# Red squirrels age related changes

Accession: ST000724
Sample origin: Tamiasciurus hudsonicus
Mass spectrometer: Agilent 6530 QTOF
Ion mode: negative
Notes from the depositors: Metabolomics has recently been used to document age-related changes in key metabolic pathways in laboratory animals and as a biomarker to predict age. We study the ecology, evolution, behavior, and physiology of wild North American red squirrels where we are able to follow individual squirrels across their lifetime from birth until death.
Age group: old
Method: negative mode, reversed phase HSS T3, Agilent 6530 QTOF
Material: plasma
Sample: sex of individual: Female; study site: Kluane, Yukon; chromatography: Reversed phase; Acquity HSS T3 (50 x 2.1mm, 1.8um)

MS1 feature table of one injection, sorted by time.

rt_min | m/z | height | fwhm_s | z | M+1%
0.16 | 257.819 | 2.0e3 | 23 | - | -
0.20 | 164.931 | 1.9e3 | 10 | - | -
0.30 | 164.930 | 1.7e3 | 25 | - | -
0.49 | 146.940 | 1.9e3 | 6 | - | -
0.50 | 160.842 | 7.9e3 | 5 | 1 | 4
0.50 | 164.836 | 2.3e3 | 5 | - | -
0.51 | 190.927 | 4.4e3 | 5 | - | -
0.51 | 158.977 | 4.1e3 | 4 | - | -
0.52 | 158.979 | 4.1e3 | 4 | - | -
0.52 | 180.900 | 1.7e3 | 6 | - | -
0.52 | 102.956 | 6.6e3 | 2 | - | -
0.52 | 145.098 | 2.7e3 | 2 | - | -
0.52 | 226.967 | 2.3e3 | 3 | - | -
0.52 | 131.081 | 2.2e3 | 2 | - | -
0.52 | 258.916 | 1.7e3 | 3 | - | -
0.53 | 213.085 | 6.1e3 | 4 | - | -
0.53 | 238.931 | 5.7e3 | 2 | - | -
0.53 | 485.034 | 4.6e3 | 3 | - | -
0.53 | 199.069 | 4.4e3 | 3 | - | -
0.53 | 417.048 | 3.7e3 | 3 | - | -
0.53 | 394.891 | 3.4e3 | 2 | - | -
0.53 | 349.059 | 3.4e3 | 4 | - | -
0.53 | 471.018 | 3.4e3 | 3 | - | -
0.53 | 335.044 | 2.6e3 | 3 | - | -
0.53 | 403.031 | 2.5e3 | 3 | - | -
0.53 | 494.912 | 2.1e3 | 3 | - | -
0.53 | 267.057 | 1.9e3 | 3 | - | -
0.53 | 326.904 | 1.7e3 | 3 | - | -
0.53 | 294.953 | 1.6e3 | 2 | - | -
0.53 | 967.003 | 1.5e3 | 7 | - | -
0.54 | 621.011 | 4.7e3 | 3 | - | -
0.54 | 688.997 | 4.6e3 | 3 | - | -
0.54 | 553.022 | 4.1e3 | 3 | - | -
0.54 | 756.982 | 4.0e3 | 2 | - | -
0.54 | 674.978 | 3.9e3 | 3 | - | -
0.54 | 606.993 | 3.6e3 | 3 | - | -
0.54 | 539.005 | 3.3e3 | 3 | - | -
0.54 | 824.967 | 3.0e3 | 2 | - | -
0.54 | 810.950 | 2.5e3 | 3 | - | -
0.54 | 960.933 | 1.8e3 | 2 | - | -
0.54 | 426.924 | 1.5e3 | 2 | - | -
0.54 | 704.969 | 1.5e3 | 3 | - | -
0.54 | 772.960 | 1.5e3 | 2 | - | -
0.55 | 936.821 | 9.0e3 | 2 | - | -
0.55 | 970.816 | 9.0e3 | 2 | - | -
0.55 | 894.843 | 8.9e3 | 2 | 1 | 21
0.55 | 698.867 | 6.6e3 | 2 | - | -
0.55 | 869.335 | 4.4e3 | 2 | - | -
0.55 | 937.326 | 4.0e3 | 2 | - | -
0.55 | 793.361 | 4.0e3 | 2 | 2 | 152
0.55 | 835.343 | 3.5e3 | 2 | - | -
0.55 | 903.330 | 3.4e3 | 2 | - | -
0.55 | 971.321 | 3.4e3 | 2 | - | -
0.55 | 801.349 | 3.3e3 | 2 | - | -
0.55 | 767.355 | 3.3e3 | 2 | - | -
0.55 | 759.368 | 3.1e3 | 2 | - | -
0.55 | 827.356 | 3.1e3 | 2 | - | -
0.55 | 733.364 | 2.8e3 | 2 | - | -
0.55 | 895.343 | 2.7e3 | 2 | 2 | 68
0.55 | 997.327 | 2.3e3 | 2 | - | -
0.55 | 725.375 | 2.1e3 | 2 | - | -
0.55 | 945.317 | 2.0e3 | 2 | - | -
0.55 | 775.342 | 1.7e3 | 2 | - | -
0.56 | 620.845 | 7.2e3 | 2 | - | -
0.56 | 756.822 | 6.7e3 | 2 | - | -
0.56 | 688.833 | 6.5e3 | 2 | - | -
0.56 | 552.859 | 5.7e3 | 2 | - | -
0.56 | 892.802 | 5.2e3 | 2 | - | -
0.56 | 128.959 | 4.2e3 | 3 | - | -
0.56 | 484.870 | 3.8e3 | 2 | - | -
0.56 | 402.908 | 2.3e3 | 2 | - | -
0.57 | 186.928 | 5.4e3 | 2 | - | -
0.57 | 648.855 | 3.9e3 | 2 | - | -
0.57 | 376.905 | 9.4e3 | 3 | - | -
0.57 | 444.892 | 8.6e3 | 2 | - | -
0.57 | 422.836 | 7.5e3 | 2 | - | -
0.57 | 172.941 | 4.4e3 | 2 | - | -
0.58 | 414.804 | 6.7e3 | 2 | - | -
0.58 | 472.762 | 6.4e3 | 2 | - | -
0.58 | 530.720 | 4.7e3 | 2 | - | -
0.58 | 412.806 | 4.2e3 | 2 | - | -
0.58 | 488.738 | 4.0e3 | 2 | - | -
0.58 | 474.759 | 3.4e3 | 2 | - | -
0.58 | 490.734 | 2.9e3 | 2 | - | -
0.58 | 416.802 | 2.9e3 | 2 | - | -
0.59 | 160.915 | 8.1e3 | 3 | - | -
0.59 | 344.820 | 7.6e3 | 2 | - | -
0.59 | 222.050 | 7.6e3 | 2 | - | -
0.59 | 462.734 | 4.6e3 | 2 | - | -
0.59 | 348.814 | 4.6e3 | 2 | - | -
0.59 | 404.774 | 4.3e3 | 2 | - | -
0.59 | 464.731 | 4.0e3 | 2 | - | -
0.59 | 362.791 | 3.5e3 | 2 | - | -
0.59 | 532.718 | 3.2e3 | 2 | - | -
0.60 | 336.788 | 8.9e3 | 3 | - | -
0.60 | 294.804 | 6.5e3 | 2 | - | -
0.60 | 96.923 | 6.3e3 | 5 | - | -
0.60 | 292.809 | 5.1e3 | 2 | - | -
0.61 | 161.994 | 4.3e3 | 3 | - | -
0.62 | 444.675 | 9.5e3 | 2 | - | -
0.62 | 203.021 | 9.4e3 | 2 | - | -
0.62 | 119.948 | 9.0e3 | 3 | - | -
0.62 | 324.763 | 8.7e3 | 2 | - | -
0.62 | 386.716 | 8.6e3 | 2 | - | -
0.62 | 384.719 | 8.6e3 | 2 | - | -
0.62 | 502.634 | 8.3e3 | 2 | - | -
0.62 | 442.676 | 8.2e3 | 2 | - | -
0.62 | 272.795 | 7.7e3 | 3 | - | -
0.62 | 154.880 | 7.7e3 | 6 | - | -
0.62 | 560.592 | 6.9e3 | 2 | - | -
0.62 | 282.778 | 6.3e3 | 3 | - | -
0.62 | 558.595 | 5.5e3 | 2 | - | -
0.62 | 108.903 | 5.4e3 | 2 | - | -
0.62 | 500.636 | 5.4e3 | 3 | - | -
0.62 | 402.690 | 4.2e3 | 2 | - | -
0.62 | 121.945 | 4.0e3 | 3 | - | -
0.62 | 520.605 | 3.6e3 | 2 | - | -
0.62 | 205.018 | 3.1e3 | 4 | - | -
0.62 | 288.771 | 1.9e3 | 3 | - | -
0.63 | 110.899 | 3.6e3 | 5 | - | -
0.66 | 148.059 | 4.6e3 | 4 | - | -
0.67 | 161.007 | 8.2e3 | 6 | - | -
0.67 | 152.987 | 6.6e3 | 3 | - | -
0.67 | 957.970 | 3.8e3 | 7 | - | -
0.67 | 308.091 | 3.1e3 | 5 | - | -
0.67 | 117.020 | 2.7e3 | 3 | - | -
0.68 | 177.039 | 8.9e3 | 4 | - | -
0.68 | 190.972 | 8.6e3 | 3 | - | -
0.68 | 209.065 | 7.4e3 | 3 | - | -
0.68 | 228.078 | 7.1e3 | 3 | - | -
0.68 | 131.043 | 4.0e3 | 6 | - | -
0.68 | 486.144 | 3.9e3 | 3 | - | -
0.68 | 611.142 | 3.6e3 | 3 | - | -
0.68 | 236.075 | 3.5e3 | 4 | - | -
0.68 | 159.074 | 2.9e3 | 3 | - | -
0.68 | 633.121 | 2.5e3 | 3 | - | -
0.68 | 103.003 | 2.1e3 | 12 | - | -
0.68 | 187.102 | 2.0e3 | 3 | - | -
0.68 | 247.086 | 1.9e3 | 3 | - | -
0.68 | 464.999 | 1.8e3 | 3 | - | -
0.68 | 401.963 | 1.8e3 | 2 | - | -
0.69 | 201.988 | 8.3e3 | 5 | - | -
0.69 | 220.936 | 4.7e3 | 4 | - | -
0.69 | 289.060 | 3.3e3 | 12 | - | -
0.69 | 222.933 | 3.2e3 | 4 | - | -
0.69 | 182.058 | 2.5e3 | 5 | - | -
0.69 | 99.007 | 2.4e3 | 5 | - | -
0.69 | 404.092 | 2.3e3 | 4 | - | -
0.69 | 278.895 | 1.8e3 | 4 | - | -
0.69 | 280.892 | 1.7e3 | 4 | - | -
0.70 | 112.039 | 6.6e3 | 3 | - | -
0.70 | 116.069 | 6.3e3 | 11 | - | -
0.70 | 268.800 | 5.1e3 | 5 | - | -
0.70 | 208.844 | 3.6e3 | 5 | - | -
0.70 | 137.033 | 3.5e3 | 3 | - | -
0.70 | 266.803 | 3.0e3 | 5 | - | -
0.70 | 326.758 | 1.5e3 | 4 | - | -
0.72 | 188.055 | 6.9e3 | 4 | - | -
0.72 | 282.913 | 6.7e3 | 4 | - | -
0.72 | 158.044 | 6.6e3 | 5 | - | -
0.72 | 201.801 | 6.4e3 | 6 | - | -
0.72 | 140.995 | 6.0e3 | 5 | - | -
0.72 | 310.100 | 5.2e3 | 4 | - | -
0.72 | 146.963 | 5.0e3 | 3 | - | -
0.72 | 267.070 | 4.4e3 | 6 | - | -
0.72 | 284.910 | 3.8e3 | 4 | - | -
0.72 | 142.994 | 2.9e3 | 4 | - | -
0.72 | 193.814 | 2.8e3 | 7 | - | -
0.72 | 240.928 | 2.6e3 | 3 | - | -
0.72 | 982.991 | 2.5e3 | 17 | - | -
0.72 | 368.060 | 2.4e3 | 4 | - | -
0.72 | 57.035 | 2.1e3 | 4 | - | -
0.72 | 289.118 | 2.0e3 | 6 | - | -
0.72 | 368.045 | 2.3e3 | 4 | - | -
0.73 | 174.039 | 6.5e3 | 5 | - | -
0.73 | 264.963 | 3.4e3 | 9 | - | -
0.73 | 62.991 | 2.0e3 | 5 | - | -
0.75 | 270.958 | 6.0e3 | 3 | - | -
0.75 | 405.028 | 3.7e3 | 4 | - | -
0.75 | 308.926 | 1.9e3 | 4 | - | -
0.76 | 332.948 | 4.2e3 | 4 | - | -
0.76 | 156.914 | 3.0e3 | 9 | - | -
0.76 | 288.985 | 3.0e3 | 5 | - | -
0.76 | 212.875 | 2.4e3 | 5 | - | -
0.77 | 310.970 | 6.3e3 | 4 | - | -
0.77 | 154.917 | 6.9e3 | 9 | - | -
0.77 | 204.982 | 2.3e3 | 4 | - | -
0.77 | 160.023 | 1.6e3 | 5 | - | -
0.77 | 180.058 | 1.6e3 | 4 | - | -
0.78 | 151.006 | 5.3e3 | 7 | - | -
0.78 | 260.021 | 2.6e3 | 4 | - | -
0.78 | 234.859 | 2.1e3 | 7 | - | -
0.78 | 226.965 | 1.6e3 | 5 | - | -
0.80 | 164.948 | 4.4e3 | 3 | - | -
0.80 | 266.978 | 2.3e3 | 3 | - | -
0.80 | 212.952 | 2.3e3 | 5 | - | -
0.80 | 283.060 | 1.5e3 | 4 | - | -
0.81 | 148.040 | 5.6e3 | 5 | - | -
0.81 | 190.970 | 5.0e3 | 4 | - | -
0.81 | 216.908 | 4.1e3 | 7 | - | -
0.81 | 274.945 | 2.2e3 | 4 | - | -
0.82 | 252.962 | 5.7e3 | 7 | - | -
0.82 | 167.002 | 4.6e3 | 5 | - | -
0.82 | 171.007 | 3.1e3 | 6 | - | -
0.82 | 203.989 | 1.8e3 | 4 | - | -
0.82 | 194.928 | 1.7e3 | 8 | - | -
0.84 | 254.979 | 6.2e3 | 6 | - | -
0.84 | 199.022 | 6.2e3 | 2 | - | -
0.84 | 263.977 | 3.9e3 | 6 | - | -
0.84 | 213.886 | 2.2e3 | 3 | - | -
0.85 | 148.978 | 8.7e3 | 2 | - | -
0.85 | 388.098 | 5.7e3 | 10 | - | -
0.85 | 144.136 | 1.8e3 | 4 | - | -
0.92 | 146.038 | 4.0e3 | 5 | - | -
0.93 | 116.033 | 5.7e3 | 7 | - | -
0.93 | 154.918 | 1.9e3 | 2 | - | -
0.96 | 118.996 | 6.8e3 | 7 | - | -
0.96 | 161.006 | 3.5e3 | 7 | - | -
0.98 | 163.020 | 5.7e3 | 4 | - | -
0.99 | 126.998 | 6.5e3 | 5 | - | -
1.00 | 146.047 | 3.4e3 | 4 | - | -
1.02 | 229.081 | 2.6e3 | 3 | - | -
1.02 | 259.042 | 1.9e3 | 3 | - | -
1.02 | 169.018 | 2.6e3 | 5 | - | -
1.02 | 357.103 | 2.0e3 | 8 | - | -
1.03 | 328.964 | 3.1e3 | 4 | - | -
1.03 | 227.021 | 2.9e3 | 3 | - | -
1.03 | 62.992 | 2.7e3 | 5 | - | -
1.03 | 263.030 | 2.1e3 | 4 | - | -
1.03 | 245.061 | 1.8e3 | 6 | - | -
1.03 | 359.060 | 1.7e3 | 6 | - | -
1.04 | 71.015 | 6.1e3 | 6 | - | -
1.04 | 303.041 | 5.6e3 | 4 | - | -
1.04 | 111.009 | 4.1e3 | 6 | - | -
1.04 | 248.983 | 3.3e3 | 6 | - | -
1.04 | 213.889 | 2.5e3 | 11 | - | -
1.04 | 270.965 | 1.9e3 | 6 | - | -
1.04 | 215.886 | 1.5e3 | 9 | - | -
1.04 | 350.943 | 1.5e3 | 4 | - | -
1.04 | 116.071 | 1.5e3 | 18 | - | -
1.05 | 288.986 | 4.0e3 | 3 | - | -
1.05 | 332.953 | 2.1e3 | 6 | - | -
1.05 | 269.025 | 1.5e3 | 5 | - | -
1.06 | 310.970 | 5.5e3 | 6 | - | -
1.07 | 157.013 | 9.5e3 | 11 | - | -
1.07 | 136.991 | 2.7e3 | 4 | - | -
1.07 | 194.929 | 2.4e3 | 14 | - | -
1.07 | 195.045 | 1.9e3 | 10 | - | -
1.08 | 216.909 | 4.8e3 | 18 | - | -
1.08 | 113.022 | 4.6e3 | 12 | - | -
1.08 | 154.919 | 2.8e3 | 13 | - | -
1.09 | 289.068 | 2.6e3 | 4 | - | -
1.11 | 171.009 | 9.2e3 | 8 | - | -
1.11 | 281.037 | 5.6e3 | 7 | - | -
1.11 | 264.068 | 1.5e3 | 7 | - | -
1.12 | 164.947 | 3.9e3 | 16 | - | -
1.12 | 193.070 | 3.2e3 | 11 | - | -
1.12 | 254.981 | 2.7e3 | 5 | - | -
1.12 | 118.942 | 2.2e3 | 5 | - | -
1.14 | 160.842 | 2.0e3 | 15 | - | -
1.17 | 197.807 | 7.5e3 | 11 | 1 | 4
1.17 | 195.810 | 6.0e3 | 11 | - | -
1.17 | 162.839 | 2.0e3 | 16 | - | -
1.17 | 229.032 | 2.7e3 | 4 | - | -
1.17 | 280.046 | 2.2e3 | 2 | - | -
1.18 | 174.978 | 5.0e3 | 4 | - | -
1.18 | 258.951 | 1.8e3 | 4 | - | -
1.19 | 236.968 | 7.8e3 | 6 | - | -
1.19 | 257.027 | 2.5e3 | 6 | - | -
1.19 | 279.858 | 1.8e3 | 9 | - | -
1.19 | 175.017 | 1.5e3 | 5 | - | -
1.20 | 156.030 | 2.7e3 | 7 | - | -
1.21 | 167.002 | 7.1e3 | 13 | - | -
1.22 | 129.030 | 7.8e3 | 5 | - | -
1.22 | 247.984 | 6.4e3 | 7 | 1 | 23
1.22 | 185.995 | 4.2e3 | 7 | - | -
1.22 | 257.072 | 3.0e3 | 5 | - | -
1.22 | 164.012 | 2.4e3 | 7 | - | -
1.22 | 308.093 | 2.4e3 | 6 | - | -
1.22 | 240.044 | 1.9e3 | 13 | - | -
1.22 | 277.859 | 1.7e3 | 9 | - | -
1.22 | 292.871 | 1.5e3 | 4 | - | -
1.22 | 372.099 | 4.3e3 | 5 | 1 | 20
1.22 | 196.022 | 3.7e3 | 5 | - | -
1.22 | 288.878 | 3.6e3 | 5 | 1 | 10
1.22 | 411.071 | 1.6e3 | 10 | - | -
1.23 | 396.114 | 2.7e3 | 6 | 1 | 21
1.23 | 565.048 | 1.6e3 | 25 | - | -
1.24 | 289.119 | 3.9e3 | 6 | - | -
1.25 | 386.088 | 6.0e3 | 6 | - | -
1.25 | 310.100 | 4.5e3 | 6 | - | -
1.25 | 408.070 | 2.6e3 | 6 | 1 | 18
1.27 | 231.097 | 2.5e3 | 6 | - | -
1.27 | 158.080 | 2.4e3 | 14 | - | -
1.27 | 193.020 | 2.4e3 | 10 | - | -
1.28 | 160.060 | 4.5e3 | 6 | - | -
1.28 | 387.024 | 1.9e3 | 15 | - | -
1.28 | 207.051 | 1.6e3 | 14 | - | -
1.29 | 155.014 | 2.6e3 | 6 | - | -
1.29 | 248.992 | 2.0e3 | 5 | - | -
1.29 | 270.974 | 1.6e3 | 11 | - | -
1.29 | 379.091 | 1.5e3 | 7 | - | -
1.30 | 125.023 | 3.4e3 | 27 | - | -
1.30 | 171.037 | 2.0e3 | 5 | - | -
1.31 | 202.050 | 1.5e3 | 4 | - | -
1.32 | 115.039 | 4.7e3 | 4 | - | -
1.32 | 139.002 | 1.6e3 | 7 | - | -
1.33 | 257.032 | 4.3e3 | 4 | - | -
1.33 | 99.008 | 2.1e3 | 5 | - | -
1.33 | 176.976 | 1.9e3 | 10 | - | -
1.33 | 292.079 | 1.8e3 | 13 | - | -
1.34 | 248.053 | 7.7e3 | 9 | - | -
1.34 | 205.036 | 7.1e3 | 6 | - | -
1.34 | 361.089 | 6.4e3 | 6 | - | -
1.34 | 238.025 | 5.0e3 | 7 | - | -
1.34 | 174.976 | 4.8e3 | 14 | - | -
1.34 | 320.075 | 4.6e3 | 5 | - | -
1.34 | 361.132 | 4.5e3 | 3 | - | -
1.34 | 216.043 | 4.5e3 | 7 | - | -
1.34 | 185.007 | 3.5e3 | 9 | - | -
1.34 | 360.128 | 2.2e3 | 6 | - | -
1.34 | 145.014 | 1.9e3 | 25 | - | -
1.34 | 240.023 | 1.7e3 | 6 | - | -
1.35 | 159.030 | 5.6e3 | 9 | - | -
1.35 | 300.016 | 4.7e3 | 9 | - | -
1.35 | 306.056 | 4.5e3 | 7 | - | -
1.35 | 175.022 | 4.1e3 | 5 | - | -
1.35 | 342.056 | 2.6e3 | 7 | 1 | 25
1.35 | 229.034 | 2.2e3 | 6 | - | -
1.35 | 304.052 | 2.1e3 | 9 | - | -
1.35 | 388.100 | 2.0e3 | 4 | 1 | 42
1.35 | 218.047 | 1.6e3 | 7 | - | -
1.36 | 407.083 | 2.1e3 | 7 | - | -
1.36 | 385.104 | 2.1e3 | 5 | - | -
1.36 | 61.989 | 1.8e3 | 8 | - | -
1.36 | 405.113 | 1.5e3 | 6 | - | -
1.37 | 136.991 | 8.2e3 | 6 | - | -
1.37 | 230.997 | 2.3e3 | 6 | - | -
1.37 | 379.093 | 1.9e3 | 7 | - | -
1.37 | 306.981 | 2.8e3 | 6 | - | -
1.37 | 177.042 | 1.8e3 | 4 | - | -
1.37 | 328.962 | 1.8e3 | 5 | - | -
1.38 | 341.030 | 7.1e3 | 7 | - | -
1.38 | 333.089 | 3.4e3 | 6 | - | -
1.39 | 311.052 | 1.6e3 | 5 | - | -
1.40 | 611.145 | 9.0e3 | 5 | 1 | 34
1.40 | 260.028 | 3.0e3 | 4 | - | -
1.40 | 633.127 | 2.4e3 | 5 | 1 | 27
1.40 | 511.142 | 2.2e3 | 6 | 1 | 37
1.41 | 221.070 | 1.6e3 | 12 | - | -
1.42 | 274.087 | 8.4e3 | 6 | 1 | 16
1.42 | 347.109 | 3.7e3 | 4 | 1 | 26
1.42 | 219.077 | 3.3e3 | 5 | - | -
1.42 | 174.076 | 1.5e3 | 5 | - | -
1.42 | 372.056 | 3.3e3 | 6 | - | -
1.42 | 187.021 | 3.3e3 | 15 | - | -
1.42 | 967.004 | 1.7e3 | 107 | 1 | 23
1.45 | 222.989 | 5.8e3 | 11 | 1 | 8
1.45 | 393.102 | 4.2e3 | 11 | 1 | 23
1.45 | 283.102 | 3.7e3 | 10 | - | -
1.45 | 162.997 | 2.4e3 | 4 | - | -
1.46 | 227.073 | 1.7e3 | 9 | - | -
1.47 | 139.016 | 2.1e3 | 9 | - | -
1.49 | 327.030 | 1.7e3 | 14 | - | -
1.51 | 228.056 | 3.5e3 | 5 | - | -
1.51 | 187.025 | 3.0e3 | 23 | - | -
1.51 | 175.059 | 1.5e3 | 5 | - | -
1.52 | 191.023 | 4.7e3 | 7 | - | -
1.52 | 204.087 | 3.7e3 | 14 | - | -
1.52 | 173.042 | 2.4e3 | 9 | - | -
1.52 | 177.075 | 2.2e3 | 7 | - | -
1.52 | 253.090 | 2.0e3 | 12 | - | -
1.52 | 202.072 | 1.5e3 | 13 | - | -
1.52 | 310.149 | 1.5e3 | 10 | - | -
1.53 | 292.927 | 2.2e3 | 16 | - | -
1.53 | 265.041 | 2.1e3 | 9 | - | -
1.53 | 318.077 | 1.7e3 | 13 | - | -
1.53 | 257.076 | 1.6e3 | 6 | - | -
1.53 | 389.186 | 1.6e3 | 9 | - | -
1.53 | 219.007 | 1.5e3 | 11 | - | -
1.54 | 215.040 | 9.4e3 | 9 | - | -
1.54 | 73.030 | 6.8e3 | 5 | 1 | 7
1.54 | 290.931 | 2.7e3 | 10 | - | -
1.54 | 163.056 | 2.4e3 | 9 | - | -
1.54 | 162.995 | 2.3e3 | 9 | - | -
1.54 | 130.189 | 2.2e3 | 6 | - | -
1.54 | 199.025 | 1.8e3 | 5 | - | -
1.54 | 383.109 | 1.8e3 | 9 | 1 | 31
1.54 | 245.054 | 1.5e3 | 9 | - | -
1.55 | 256.115 | 6.0e3 | 11 | - | -
1.56 | 115.039 | 9.0e3 | 6 | 1 | 5
1.56 | 99.045 | 2.2e3 | 8 | - | -
1.56 | 165.028 | 1.8e3 | 4 | - | -
1.56 | 239.021 | 1.7e3 | 9 | - | -
1.57 | 143.034 | 3.8e3 | 7 | - | -
1.57 | 359.100 | 3.3e3 | 5 | 1 | 23
1.57 | 172.060 | 2.4e3 | 8 | - | -
1.57 | 273.076 | 1.5e3 | 5 | - | -
1.59 | 133.050 | 5.5e3 | 13 | - | -
1.59 | 175.062 | 2.0e3 | 6 | - | -
